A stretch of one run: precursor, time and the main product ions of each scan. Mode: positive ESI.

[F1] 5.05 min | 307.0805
strong (>30%): 249.039 231.030 182.118 180.103 122.096
medium (5-30%): 247.182 235.037 213.017 194.045 157.062

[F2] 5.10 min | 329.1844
strong (>30%): 329.185 237.048
medium (5-30%): 260.062 249.042 235.051 219.037 213.016 204.103 194.044 148.073

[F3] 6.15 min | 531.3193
strong (>30%): 180.103
medium (5-30%): 529.351 447.241 404.219 181.108 140.068
weak (<5%): 528.338 449.260 448.244 405.220

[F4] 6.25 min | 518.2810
strong (>30%): 465.254 449.258 447.245 431.250
medium (5-30%): 467.270 466.261 450.262 432.253 429.234 413.241

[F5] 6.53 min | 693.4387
strong (>30%): 693.439
medium (5-30%): 621.417
weak (<5%): 622.413 449.253

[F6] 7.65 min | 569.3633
strong (>30%): 569.358
medium (5-30%): 567.333 565.338 547.328 534.336 533.351 345.239 131.070

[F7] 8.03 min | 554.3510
strong (>30%): 554.353
medium (5-30%): 117.093

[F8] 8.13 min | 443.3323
strong (>30%): 443.333
medium (5-30%): 335.187 151.073 121.098

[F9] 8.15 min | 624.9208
strong (>30%): 622.025
medium (5-30%): 623.029 540.003
weak (<5%): 558.013 477.986 475.990

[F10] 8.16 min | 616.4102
strong (>30%): 558.013 540.002 477.987 475.991 455.991 415.977 131.071

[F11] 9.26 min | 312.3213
strong (>30%): 312.323
medium (5-30%): 88.074
weak (<5%): 184.887

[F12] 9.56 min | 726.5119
strong (>30%): 621.412 563.372 505.330 447.294 389.247 233.173 186.122 176.136 175.131 117.091

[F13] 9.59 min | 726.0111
strong (>30%): 622.408 563.364 505.324 447.289 389.243 175.130 157.103 133.084 117.089 87.042

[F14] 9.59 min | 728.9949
strong (>30%): 728.991
medium (5-30%): 727.473 727.121 563.364 505.324 447.287 233.173 186.122 175.129 117.088

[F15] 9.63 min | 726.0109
strong (>30%): 679.450 505.329 447.284 389.245 233.170 175.132 157.122 117.089 115.074 87.043

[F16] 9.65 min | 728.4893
strong (>30%): 728.489
medium (5-30%): 679.464 621.404 505.322 389.245 186.122 175.131 117.089 89.060 87.042

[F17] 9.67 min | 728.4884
strong (>30%): 728.485
medium (5-30%): 726.786 621.408 505.320 447.283 389.250 233.168 157.121 157.103 87.043

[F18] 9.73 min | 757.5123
strong (>30%): 757.509
medium (5-30%): 621.409 563.372 505.334 447.288 233.173 186.122 175.132 157.102 117.091

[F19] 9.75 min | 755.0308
strong (>30%): 737.502 621.406 505.326 447.290 389.248 233.172 175.132 117.088 115.071 99.081

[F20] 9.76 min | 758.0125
strong (>30%): 758.011
medium (5-30%): 756.474 621.411 563.368 505.326 447.292 389.246 233.173 175.131 117.091

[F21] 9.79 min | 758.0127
strong (>30%): 758.011
medium (5-30%): 756.500 679.450 621.408 563.365 505.325 389.250 233.170 175.130 117.090

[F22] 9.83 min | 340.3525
strong (>30%): 340.353
medium (5-30%): 88.073
weak (<5%): 144.128

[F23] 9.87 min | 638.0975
strong (>30%): 635.398 483.296 432.766 284.810 233.170 186.123 175.129 157.121 117.087 87.043

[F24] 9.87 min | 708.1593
strong (>30%): 708.156 706.475 706.137 357.062
medium (5-30%): 373.094 361.019 358.068 356.068 355.064 285.007

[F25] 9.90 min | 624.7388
strong (>30%): 622.019
medium (5-30%): 623.022 539.997
weak (<5%): 624.737 558.008 477.983 393.964

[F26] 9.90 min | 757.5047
strong (>30%): 757.505
medium (5-30%): 737.487 679.457 621.408 563.377 505.323 447.284 186.120 157.123 117.089

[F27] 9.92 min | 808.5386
strong (>30%): 808.540
medium (5-30%): 563.373 491.311 447.282 389.248 186.121 175.130 117.089 108.084 99.079

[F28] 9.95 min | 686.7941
strong (>30%): 565.336 504.321 389.247 352.206 175.128 157.119 133.083 117.088 99.079 87.043

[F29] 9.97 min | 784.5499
strong (>30%): 781.505 781.170 737.486 563.366 505.325 447.287 389.243 233.172 175.131 117.090

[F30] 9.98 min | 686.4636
strong (>30%): 683.446 683.104 233.171 190.899 175.130 144.078 133.084 117.090 99.080 87.044

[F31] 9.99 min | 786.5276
strong (>30%): 786.529
medium (5-30%): 784.194 783.861 783.528 563.368 505.329 447.284 389.246 175.130 117.090

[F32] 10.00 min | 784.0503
strong (>30%): 781.514 781.167 780.837 621.410 563.367 505.327 447.286 389.247 175.130 117.088

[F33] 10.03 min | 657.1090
strong (>30%): 654.754 654.423 438.278 405.242 361.215 233.172 133.084 117.090 108.084 89.058

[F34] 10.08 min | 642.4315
strong (>30%): 640.401 639.402 505.328 447.291 432.269 389.246 175.131 157.118 117.088 115.074

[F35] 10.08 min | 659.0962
strong (>30%): 659.097
medium (5-30%): 621.400 563.366 505.326 447.283 421.233 396.231 389.243 133.086 117.090

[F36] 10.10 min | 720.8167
strong (>30%): 718.455 717.807 593.375 417.254 233.168 175.128 157.120 133.083 117.089 87.042

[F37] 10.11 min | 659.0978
strong (>30%): 659.091
medium (5-30%): 491.320 479.279 454.271 447.285 409.248 175.132 157.119 117.089 115.073

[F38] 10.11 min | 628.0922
strong (>30%): 625.405 419.249 389.244 355.062 233.172 223.061 175.130 157.120 117.091 89.059

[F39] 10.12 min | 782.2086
strong (>30%): 737.490 621.404 505.324 496.322 447.284 233.168 186.122 175.130 117.089 99.078

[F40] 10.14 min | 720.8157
strong (>30%): 717.811 717.454 679.437 475.295 284.805 175.130 133.083 117.089 99.078 81.066

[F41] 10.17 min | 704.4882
strong (>30%): 702.789 702.447 702.110 679.443 621.402 505.333 447.276 355.062 175.129 117.089

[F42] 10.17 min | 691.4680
strong (>30%): 688.793 688.465 688.112 463.279 190.900 177.115 175.130 117.090 99.077 87.042

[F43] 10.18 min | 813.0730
strong (>30%): 737.479 679.451 621.410 563.368 505.329 447.283 389.246 233.172 175.130 117.089

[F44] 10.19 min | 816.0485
strong (>30%): 816.051
medium (5-30%): 814.538 679.455 621.406 563.367 505.325 447.286 389.242 175.130 117.089

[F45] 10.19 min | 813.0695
strong (>30%): 679.449 621.403 563.368 505.326 447.284 389.244 233.173 186.122 175.130 117.090

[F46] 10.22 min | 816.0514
strong (>30%): 816.051
medium (5-30%): 814.542 737.484 679.451 563.365 505.327 447.284 389.246 175.131 117.090

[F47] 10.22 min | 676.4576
strong (>30%): 674.102 521.324 468.292 395.246 175.131 157.118 133.085 117.088 99.078 89.059

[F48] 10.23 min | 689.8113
strong (>30%): 688.109 687.771 687.449 563.358 447.282 233.172 190.900 175.129 117.089 115.074

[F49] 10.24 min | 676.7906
strong (>30%): 673.772 651.420 623.388 477.296 447.283 435.247 157.118 117.089 99.078 87.041

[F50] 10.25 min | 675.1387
strong (>30%): 673.099 621.403 563.370 363.190 175.129 157.120 133.084 117.088 115.073 89.058

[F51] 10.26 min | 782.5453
strong (>30%): 780.493 737.488 679.450 525.343 467.303 438.282 233.173 175.128 117.089 87.042

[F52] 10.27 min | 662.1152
strong (>30%): 658.768 607.395 505.325 433.273 177.113 175.130 157.122 117.090 99.079 87.043

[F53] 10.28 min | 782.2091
strong (>30%): 679.447 525.340 505.323 467.300 447.288 175.130 157.119 117.088 99.078 87.042

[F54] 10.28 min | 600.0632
strong (>30%): 600.060
medium (5-30%): 563.373 505.321 477.287 447.286 438.282 175.132 157.101 117.090 115.071

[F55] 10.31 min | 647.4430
strong (>30%): 644.426 505.327 463.278 447.282 419.256 389.246 175.130 133.085 117.089 115.073

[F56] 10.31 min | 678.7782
strong (>30%): 678.779
medium (5-30%): 563.374 537.310 396.240 175.130 157.103 151.083 117.089 115.074 87.041

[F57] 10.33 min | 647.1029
strong (>30%): 565.347 505.319 446.289 433.270 391.223 233.172 175.131 157.122 117.089 99.078

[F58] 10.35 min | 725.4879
strong (>30%): 725.481 722.794 722.455 722.129 621.413 186.122 175.129 117.089
medium (5-30%): 157.119 99.078

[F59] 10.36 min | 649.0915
strong (>30%): 649.091
medium (5-30%): 647.427 621.404 563.365 505.323 175.129 117.089
weak (<5%): 439.267 405.241 133.085

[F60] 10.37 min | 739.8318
strong (>30%): 737.482 737.138 736.813 736.477 175.132 117.086 115.072 99.080
medium (5-30%): 393.206 166.088

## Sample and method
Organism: Rattus norvegicus
Mass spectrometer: impact
Sample: material: cecal content; method: C18 reversed-phase UHPLC, positive mode, Bruker maXis Impact
Tags: GNPS, Metabolomics
Repository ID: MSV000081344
